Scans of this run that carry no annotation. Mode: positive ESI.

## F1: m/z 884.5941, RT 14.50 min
**+++ [> 40 %]** 884.588
**++ [10–40 %]** 89.056 133.083 177.111 233.189 277.217
**+ [≤ 10 %]** 121.063 149.091 184.883 211.130 317.886 347.153 420.228 713.448

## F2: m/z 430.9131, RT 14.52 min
**+++ [> 40 %]** 158.962 226.949 415.252
**++ [10–40 %]** 89.055 90.971
**+ [≤ 10 %]** 136.046 162.997 174.047 221.134 238.044 315.995 320.863 362.922 388.850

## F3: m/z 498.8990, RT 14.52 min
**+++ [> 40 %]** 226.951 496.321
**++ [10–40 %]** 89.056 121.055 133.083 233.190 277.222 362.929 431.754 433.240 451.268 489.809 495.323 497.329

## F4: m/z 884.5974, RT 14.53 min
**+++ [> 40 %]** 884.588
**++ [10–40 %]** 89.055 133.081 233.189 277.215 867.562
**+ [≤ 10 %]** 177.112 193.118 226.943 259.201 304.987 312.298 331.186 777.470

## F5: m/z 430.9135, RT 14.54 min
**+++ [> 40 %]** 158.962 226.950
**++ [10–40 %]** 90.974 415.258 428.230 429.250
**+ [≤ 10 %]** 127.040 177.108 183.064 226.097 227.951 234.197 282.688 421.284

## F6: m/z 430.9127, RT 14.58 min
**+++ [> 40 %]** 226.950
**++ [10–40 %]** 89.055 90.971 158.961 415.255
**+ [≤ 10 %]** 107.068 133.084 135.080 142.091 158.936 251.001 277.221 416.260 428.733

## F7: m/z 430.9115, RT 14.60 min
**+++ [> 40 %]** 226.949
**++ [10–40 %]** 90.973 133.095 158.963
**+ [≤ 10 %]** 113.128 135.075 271.159 365.210 415.265 416.268 423.280 426.200 428.239 428.710

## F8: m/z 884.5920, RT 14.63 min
**+++ [> 40 %]** 884.592
**++ [10–40 %]** 89.056 90.973 133.080 177.112 233.186 277.221
**+ [≤ 10 %]** 160.120 232.090 235.128 254.895 322.238 523.249 867.570

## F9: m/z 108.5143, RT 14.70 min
**+++ [> 40 %]** 87.001
**++ [10–40 %]** 77.992 93.012 96.007 99.009
**+ [≤ 10 %]** 95.028 98.009 105.024

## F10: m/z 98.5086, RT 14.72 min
**+++ [> 40 %]** 86.999 96.005
**++ [10–40 %]** 86.002 93.032 95.008 97.008

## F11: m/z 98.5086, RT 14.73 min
**+++ [> 40 %]** 87.000 96.006
**++ [10–40 %]** 77.993 86.002 97.007
**+ [≤ 10 %]** 90.936 92.014

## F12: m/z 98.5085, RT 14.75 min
**+++ [> 40 %]** 86.998 96.007
**++ [10–40 %]** 86.003 86.896 88.000 97.007
**+ [≤ 10 %]** 89.935

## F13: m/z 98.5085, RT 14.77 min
**+++ [> 40 %]** 86.998 96.007
**++ [10–40 %]** 78.994 86.001 88.002 97.007

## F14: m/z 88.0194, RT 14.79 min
**+++ [> 40 %]** 77.997 86.501

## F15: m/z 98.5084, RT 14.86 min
**+++ [> 40 %]** 87.000 96.005
**++ [10–40 %]** 86.003
**+ [≤ 10 %]** 77.977 77.995 91.056 95.010 97.004

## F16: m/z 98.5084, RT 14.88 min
**+++ [> 40 %]** 87.000 96.006
**++ [10–40 %]** 77.997
**+ [≤ 10 %]** 86.001 88.948 90.944 95.010 97.004

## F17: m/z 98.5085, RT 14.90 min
**+++ [> 40 %]** 87.000 96.006
**+ [≤ 10 %]** 86.002 90.943 95.009

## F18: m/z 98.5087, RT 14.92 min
**+++ [> 40 %]** 86.999 96.005
**++ [10–40 %]** 77.995
**+ [≤ 10 %]** 88.001 90.943 96.122

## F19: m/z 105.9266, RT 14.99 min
**+++ [> 40 %]** 87.001
**++ [10–40 %]** 84.937 85.002 86.007 96.006 99.943
**+ [≤ 10 %]** 90.944 97.012 98.936

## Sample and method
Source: Citrus sinensis
Acquired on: maXis 4G
Study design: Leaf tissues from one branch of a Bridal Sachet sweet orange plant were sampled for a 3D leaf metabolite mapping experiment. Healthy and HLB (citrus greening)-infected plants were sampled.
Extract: ethanol (100%)
Material: leaf
Data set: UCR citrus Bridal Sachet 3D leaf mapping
